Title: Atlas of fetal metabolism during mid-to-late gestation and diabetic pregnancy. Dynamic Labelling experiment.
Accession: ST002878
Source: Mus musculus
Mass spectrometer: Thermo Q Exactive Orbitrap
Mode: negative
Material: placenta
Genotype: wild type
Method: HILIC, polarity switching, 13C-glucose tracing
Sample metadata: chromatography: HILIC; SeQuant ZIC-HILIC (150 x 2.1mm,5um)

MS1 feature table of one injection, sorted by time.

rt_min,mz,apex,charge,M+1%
14.51,235.1808,9.1e3,-,-
14.56,294.9109,4.9e4,-,-
14.56,433.9480,1.8e4,-,-
14.56,542.7908,1.7e4,-,-
14.56,499.9200,1.5e4,-,-
14.56,498.7993,1.5e4,-,-
14.56,182.9302,1.3e4,-,-
14.62,312.0105,1.3e5,-,-
14.62,224.9149,5.9e4,-,-
14.62,276.9006,3.3e4,-,-
14.62,282.9106,2.5e4,-,-
14.62,385.8599,1.8e4,-,-
14.62,290.8877,1.0e4,-,-
14.62,259.9317,9.2e3,-,-
14.62,477.8176,8.9e3,-,-
14.62,264.1599,8.4e3,-,-
14.68,204.9123,1.7e5,-,-
14.68,253.9054,2.8e4,-,-
14.68,198.9356,2.1e4,-,-
14.68,416.8527,2.0e4,-,-
14.68,342.8716,1.9e4,-,-
14.68,582.7836,1.4e4,-,-
14.68,326.8507,1.4e4,-,-
14.68,539.9121,1.2e4,-,-
14.68,352.0027,1.1e4,-,-
14.68,131.0701,1.0e4,-,-
14.68,291.9106,9.5e3,-,-
14.74,244.9050,1.8e5,-,-
14.74,377.9820,1.1e5,-,-
14.74,316.8925,4.0e4,-,-
14.74,355.8779,2.9e4,-,-
14.74,361.0031,2.5e4,-,-
14.74,396.8510,2.2e4,-,-
14.74,426.8585,1.9e4,-,-
14.74,604.7641,1.6e4,-,-
14.74,348.8813,1.4e4,-,-
14.74,366.8429,1.2e4,-,-
14.74,543.7899,1.1e4,-,-
14.74,512.8307,1.1e4,-,-
14.74,670.7354,1.1e4,-,-
14.74,464.8119,1.0e4,-,-
14.79,483.9459,6.8e4,-,-
14.79,234.9439,3.3e4,-,-
14.79,482.8235,3.3e4,-,-
14.79,343.8698,2.5e4,-,-
14.79,235.1329,1.6e4,-,-
14.79,570.7759,1.4e4,-,-
14.79,178.0532,1.2e4,-,-
14.79,253.1439,1.1e4,-,-
14.79,548.7953,1.0e4,-,-
14.84,310.8769,1.6e5,-,-
14.84,417.9744,9.0e4,-,-
14.84,523.9381,5.9e4,-,-
14.84,589.9098,5.8e4,-,-
14.84,382.8643,3.7e4,-,-
14.84,370.8716,3.4e4,-,-
14.84,556.7931,3.1e4,-,-
14.84,264.9077,3.0e4,-,-
14.84,448.8360,3.0e4,-,-
14.84,120.9951,2.9e4,-,-
14.84,449.8333,2.0e4,-,-
14.84,466.9668,1.8e4,-,-
14.84,493.8106,1.8e4,-,-
14.84,450.8287,1.7e4,-,-
14.84,363.8664,1.5e4,-,-
14.84,246.9033,1.5e4,-,-
14.84,366.8873,1.4e4,-,-
14.84,160.9481,1.4e4,-,-
14.84,335.8826,1.4e4,-,-
14.84,330.8794,1.3e4,-,-
14.84,328.8887,1.2e4,-,-
14.84,220.9176,1.2e4,-,-
14.84,605.8836,1.2e4,-,-
14.84,216.9334,1.1e4,-,-
14.84,354.8595,1.0e4,-,-
14.84,504.8035,1.0e4,-,-
14.84,645.8761,9.3e3,-,-
14.90,350.8691,1.7e5,-,-
14.90,434.8539,6.8e4,-,-
14.90,304.9003,3.5e4,-,-
14.90,286.8898,2.3e4,-,-
14.90,662.7565,2.1e4,-,-
14.90,238.9283,1.8e4,-,-
14.90,89.0415,1.6e4,-,-
14.90,388.8634,1.5e4,-,-
14.90,554.8014,1.5e4,-,-
14.90,513.8059,1.3e4,-,-
14.90,322.8923,1.3e4,-,-
14.90,312.8750,1.3e4,-,-
14.90,228.9422,1.3e4,-,-
14.90,417.8442,1.3e4,-,-
14.90,302.8973,1.0e4,-,-
14.96,488.8276,3.4e4,-,-
14.96,588.7888,2.4e4,-,-
14.96,340.9082,1.6e4,-,-
14.96,108.0204,1.3e4,-,-
14.96,95.9844,1.1e4,-,-
14.96,566.7878,1.1e4,-,-
14.96,100.0391,8.9e3,-,-
15.01,293.8981,4.9e4,-,-
